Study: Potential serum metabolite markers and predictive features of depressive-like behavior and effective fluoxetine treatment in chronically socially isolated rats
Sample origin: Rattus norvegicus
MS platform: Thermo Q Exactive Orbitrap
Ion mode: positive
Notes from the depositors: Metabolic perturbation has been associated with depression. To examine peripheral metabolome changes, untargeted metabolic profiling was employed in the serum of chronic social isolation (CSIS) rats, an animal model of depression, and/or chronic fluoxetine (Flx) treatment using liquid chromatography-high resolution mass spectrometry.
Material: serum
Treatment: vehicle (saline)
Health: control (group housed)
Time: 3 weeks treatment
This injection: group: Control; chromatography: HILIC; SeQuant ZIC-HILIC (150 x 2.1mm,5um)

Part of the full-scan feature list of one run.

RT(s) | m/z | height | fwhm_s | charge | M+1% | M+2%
566 | 225.959 | 6.2e4 | 33 | - | - | -
566 | 218.138 | 5.9e4 | 36 | - | - | -
570 | 61.040 | 1.4e6 | 20 | - | - | -
570 | 378.159 | 1.3e6 | 13 | - | - | -
570 | 168.065 | 1.0e6 | 13 | - | - | -
570 | 266.074 | 8.6e5 | 16 | - | - | -
570 | 144.065 | 5.2e5 | 13 | - | - | -
570 | 359.103 | 3.7e5 | 13 | - | - | -
570 | 129.102 | 3.7e5 | 19 | - | - | -
570 | 357.106 | 3.5e5 | 16 | - | - | -
570 | 83.069 | 2.0e5 | 19 | - | - | -
570 | 510.318 | 2.0e5 | 16 | - | - | -
570 | 83.052 | 1.5e5 | 33 | - | - | -
570 | 69.045 | 9.5e4 | 33 | - | - | -
570 | 180.101 | 7.8e4 | 33 | - | - | -
570 | 174.112 | 7.6e4 | 16 | - | - | -
570 | 383.115 | 7.3e4 | 16 | - | - | -
570 | 96.044 | 5.1e4 | 29 | - | - | -
573 | 180.086 | 1.6e6 | 16 | - | - | -
573 | 162.112 | 1.0e6 | 13 | - | - | -
573 | 212.091 | 8.6e5 | 10 | - | - | -
573 | 273.107 | 8.0e5 | 10 | - | - | -
573 | 74.060 | 5.2e5 | 13 | - | - | -
573 | 85.028 | 5.1e5 | 13 | - | - | -
573 | 88.050 | 4.7e5 | 13 | - | - | -
573 | 145.049 | 4.1e5 | 16 | - | - | -
573 | 328.138 | 3.8e5 | 23 | 1 | 17 | -
573 | 221.091 | 3.6e5 | 13 | - | - | -
573 | 127.039 | 3.1e5 | 19 | - | - | -
573 | 163.060 | 1.6e5 | 16 | - | - | -
573 | 97.028 | 1.6e5 | 16 | - | - | -
573 | 142.086 | 1.3e5 | 26 | - | - | -
573 | 70.065 | 1.1e5 | 26 | - | - | -
573 | 204.086 | 1.0e5 | 26 | - | - | -
573 | 109.028 | 9.2e4 | 19 | - | - | -
573 | 129.104 | 7.9e4 | 23 | - | - | -
573 | 272.134 | 7.2e4 | 16 | - | - | -
576 | 141.113 | 1.7e6 | 19 | 1 | 15 | -
576 | 512.333 | 1.4e6 | 23 | 1 | 29 | -
576 | 213.982 | 6.1e5 | 16 | - | - | -
576 | 172.956 | 4.2e5 | 13 | - | - | -
576 | 310.127 | 1.8e5 | 23 | - | - | -
576 | 272.076 | 1.6e5 | 16 | - | - | -
576 | 79.041 | 1.4e5 | 29 | - | - | -
576 | 129.066 | 1.1e5 | 19 | - | - | -
576 | 290.122 | 9.7e4 | 29 | - | - | -
576 | 98.060 | 8.3e4 | 36 | - | - | -
576 | 546.281 | 8.2e4 | 26 | - | - | -
576 | 126.034 | 6.6e4 | 33 | - | - | -
579 | 76.076 | 1.5e6 | 13 | - | - | -
579 | 123.096 | 1.2e6 | 13 | - | - | -
579 | 815.698 | 1.1e6 | 33 | - | - | -
579 | 80.049 | 1.1e6 | 13 | - | - | -
579 | 249.008 | 7.9e5 | 13 | - | - | -
579 | 758.567 | 7.3e5 | 19 | 1 | 58 | -
579 | 277.088 | 6.1e5 | 13 | - | - | -
579 | 592.323 | 5.5e5 | 16 | 1 | 36 | -
579 | 576.328 | 5.0e5 | 16 | 1 | 32 | -
579 | 810.598 | 4.2e5 | 26 | 1 | 62 | 28
579 | 786.598 | 4.1e5 | 16 | 1 | 42 | 14
579 | 782.566 | 3.7e5 | 16 | 1 | 51 | -
579 | 217.154 | 3.6e5 | 10 | - | - | -
579 | 111.055 | 3.0e5 | 29 | - | - | -
579 | 114.091 | 2.9e5 | 23 | - | - | -
579 | 814.685 | 2.5e5 | 29 | - | - | -
579 | 133.061 | 2.5e5 | 29 | - | - | -
579 | 552.328 | 2.0e5 | 10 | - | - | -
579 | 258.133 | 1.9e5 | 13 | - | - | -
579 | 160.096 | 1.7e5 | 13 | - | - | -
579 | 125.106 | 1.6e5 | 19 | - | - | -
579 | 230.138 | 1.5e5 | 19 | - | - | -
579 | 194.117 | 1.5e5 | 33 | - | - | -
579 | 808.581 | 1.4e5 | 19 | - | - | -
579 | 829.712 | 1.4e5 | 13 | - | - | -
579 | 574.314 | 1.3e5 | 19 | - | - | -
579 | 215.979 | 1.2e5 | 13 | - | - | -
579 | 280.138 | 1.1e5 | 20 | - | - | -
579 | 190.107 | 1.1e5 | 19 | - | - | -
579 | 301.171 | 1.0e5 | 13 | - | - | -
579 | 228.097 | 5.4e4 | 33 | - | - | -
583 | 167.081 | 1.1e6 | 13 | - | - | -
583 | 278.093 | 3.6e5 | 16 | - | - | -
583 | 134.081 | 2.4e5 | 16 | - | - | -
583 | 527.048 | 2.0e5 | 16 | - | - | -
583 | 590.306 | 1.9e5 | 13 | - | - | -
583 | 126.066 | 1.5e5 | 26 | - | - | -
583 | 381.259 | 1.4e5 | 29 | - | - | -
583 | 616.322 | 9.8e4 | 13 | - | - | -
583 | 127.012 | 8.6e4 | 23 | - | - | -
583 | 212.095 | 7.7e4 | 20 | - | - | -
583 | 110.060 | 6.1e4 | 33 | - | - | -
583 | 201.102 | 5.3e4 | 29 | - | - | -
583 | 105.044 | 5.1e4 | 23 | - | - | -
583 | 83.072 | 4.9e4 | 29 | - | - | -
586 | 61.040 | 1.2e6 | 45 | - | - | -
586 | 315.227 | 1.1e6 | 10 | - | - | -
586 | 73.085 | 5.9e5 | 20 | - | - | -
586 | 98.096 | 3.7e5 | 13 | - | - | -
586 | 219.133 | 2.5e5 | 16 | - | - | -
586 | 140.107 | 2.0e5 | 13 | - | - | -
